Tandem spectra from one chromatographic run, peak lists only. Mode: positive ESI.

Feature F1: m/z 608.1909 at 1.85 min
Product m/z	Abund
104.0709	0.015
134.0325	0.160
266.0745	0.905
365.1051	1.000

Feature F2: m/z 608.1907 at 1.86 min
Product m/z	Abund
77.8903	0.033
106.9263	0.036
134.0328	0.155
266.0746	0.805
365.1055	1.000

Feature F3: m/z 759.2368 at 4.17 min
Product m/z	Abund
219.0174	0.045
237.0283	0.040
253.0737	0.044
255.0538	0.057
267.0505	0.040
279.0523	0.163
297.0645	1.000
315.0749	0.262
327.0757	0.064
339.0750	0.654
348.0788	0.045
355.1066	0.080
357.0854	0.763
373.1178	0.042
375.0943	0.130
399.0953	0.771
417.1073	0.400
459.1174	0.127
553.1949	0.066
579.1741	0.616
639.1959	0.118
759.2371	0.244

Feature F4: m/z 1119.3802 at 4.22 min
Product m/z	Abund
82.9212	0.014
110.1168	0.015
111.8561	0.017
113.8873	0.014
152.0230	0.017
279.0540	0.022
297.0638	0.145
315.0759	0.033
339.0748	0.070
357.0854	0.155
399.0957	0.108
417.1066	0.142
459.1175	0.073
553.1966	0.032
579.1747	0.354
597.1824	0.020
639.1985	0.082
746.2792	0.039
753.5567	0.017
759.2371	1.000
1070.2764	0.021

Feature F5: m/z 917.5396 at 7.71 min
Product m/z	Abund
69.0704	0.029
517.2237	0.237
524.2402	0.026
535.2336	0.154
551.2272	0.276
552.2358	0.452
561.2143	0.120
579.2207	0.300
580.2302	0.031
589.2089	0.030
593.2369	0.052
595.2544	0.178
607.2518	0.034
611.2498	0.107
620.2265	0.074
621.2339	0.437
638.2390	0.038
639.2436	1.000
885.5474	0.031
889.5449	0.042
899.5315	0.182
917.5459	0.101

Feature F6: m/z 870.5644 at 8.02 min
Product m/z	Abund
459.2173	0.029
460.2251	0.023
492.2525	0.025
503.2466	0.009
505.2223	0.009
516.2509	0.012
519.2388	0.114
520.2467	0.091
531.2388	0.108
532.2438	0.012
533.2540	0.067
534.2590	0.010
548.2780	0.058
559.2349	0.006
560.2404	0.016
591.2596	0.101
592.2673	0.245
593.2751	0.059
594.2800	0.019
838.5392	0.033
855.5364	0.006
870.5636	1.000

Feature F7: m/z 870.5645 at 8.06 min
Product m/z	Abund
459.2177	0.036
460.2244	0.023
491.2437	0.006
492.2518	0.023
503.2425	0.009
505.2219	0.007
516.2529	0.013
519.2389	0.121
520.2467	0.087
531.2386	0.122
532.2457	0.011
533.2538	0.075
534.2587	0.013
548.2781	0.064
559.2354	0.006
560.2402	0.020
591.2595	0.110
592.2670	0.270
593.2751	0.077
594.2778	0.025
838.5363	0.035
870.5637	1.000

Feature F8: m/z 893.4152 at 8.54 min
Product m/z	Abund
159.9787	0.064
233.8443	0.056
249.8711	0.053
256.2609	0.060
295.0053	0.052
298.9510	0.112
333.1509	1.000
334.7117	0.069
334.7445	0.112
334.7781	0.120
335.2588	0.578
354.9779	0.271
372.9893	0.359
400.7393	0.056
407.1873	0.178
451.0377	0.061
478.0414	0.062
615.1888	0.414
633.2007	0.260
700.3571	0.062

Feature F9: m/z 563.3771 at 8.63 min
Product m/z	Abund
131.1065	0.060
160.9062	0.038
177.0881	1.000
193.1198	0.090
207.0988	0.887
223.1299	0.453
253.1408	0.744
283.1509	0.233
299.1836	0.061
329.1920	0.234
369.2240	0.063
369.3310	0.045
467.7677	0.043

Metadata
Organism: Nepeta x faassenii
Instrument: Orbitrap Fusion
This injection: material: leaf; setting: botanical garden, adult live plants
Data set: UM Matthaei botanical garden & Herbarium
